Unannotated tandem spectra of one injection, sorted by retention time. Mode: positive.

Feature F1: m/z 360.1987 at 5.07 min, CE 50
VERY STRONG (above 60% of base peak): 58.065	91.054 | STRONG (25-60%): 76.069	84.045

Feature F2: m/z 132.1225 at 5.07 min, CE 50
VERY STRONG (above 60% of base peak): 86.096 | MEDIUM (5-25%): 44.049

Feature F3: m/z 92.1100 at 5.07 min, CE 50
VERY STRONG (above 60% of base peak): 47.053	92.110 | STRONG (25-60%): 46.064 | MEDIUM (5-25%): 42.034	44.049

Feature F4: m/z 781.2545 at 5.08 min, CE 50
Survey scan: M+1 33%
VERY STRONG (above 60% of base peak): 557.166	616.177 | STRONG (25-60%): 82.000	498.145	585.005 | MEDIUM (5-25%): 196.241

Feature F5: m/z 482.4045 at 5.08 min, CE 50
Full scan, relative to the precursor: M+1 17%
VERY STRONG (above 60% of base peak): 62.908	89.060	246.165	449.657

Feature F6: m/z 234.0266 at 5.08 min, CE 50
VERY STRONG (above 60% of base peak): 68.969	85.974

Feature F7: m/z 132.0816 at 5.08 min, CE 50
VERY STRONG (above 60% of base peak): 86.096 | MEDIUM (5-25%): 44.049

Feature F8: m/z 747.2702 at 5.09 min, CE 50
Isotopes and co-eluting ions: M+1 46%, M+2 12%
VERY STRONG (above 60% of base peak): 498.150	557.163	616.176 | STRONG (25-60%): 497.142 | MEDIUM (5-25%): 483.125 | WEAK (below 5%): 482.120	496.136

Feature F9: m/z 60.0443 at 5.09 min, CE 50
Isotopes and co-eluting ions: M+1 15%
VERY STRONG (above 60% of base peak): 60.044 | STRONG (25-60%): 43.018 | WEAK (below 5%): 42.034

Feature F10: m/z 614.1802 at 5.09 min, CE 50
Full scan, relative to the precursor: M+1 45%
VERY STRONG (above 60% of base peak): 496.155	555.167	614.179 | STRONG (25-60%): 495.147 | MEDIUM (5-25%): 85.094	92.022	95.075	112.975	158.838	332.928	386.678	415.707	480.126	481.131	526.959

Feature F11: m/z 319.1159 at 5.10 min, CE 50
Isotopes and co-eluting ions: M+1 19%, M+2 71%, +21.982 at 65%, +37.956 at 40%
VERY STRONG (above 60% of base peak): 69.442	73.980	83.198	88.981	177.972	217.660

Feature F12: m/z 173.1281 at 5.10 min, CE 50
VERY STRONG (above 60% of base peak): 57.486	61.598	63.263	63.781	88.834	89.070	124.534

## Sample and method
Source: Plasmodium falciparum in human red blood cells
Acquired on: Thermo Orbitrap Exploris 240
Sample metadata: strain: PfD7-GFP; treatment: vehicle (DMSO); health: infected; material: red blood cells; time: 8 h; chromatography: HILIC; Atlantis Premier BEH Z-HILIC (100 x 2.1mm, 1.7um)
Project: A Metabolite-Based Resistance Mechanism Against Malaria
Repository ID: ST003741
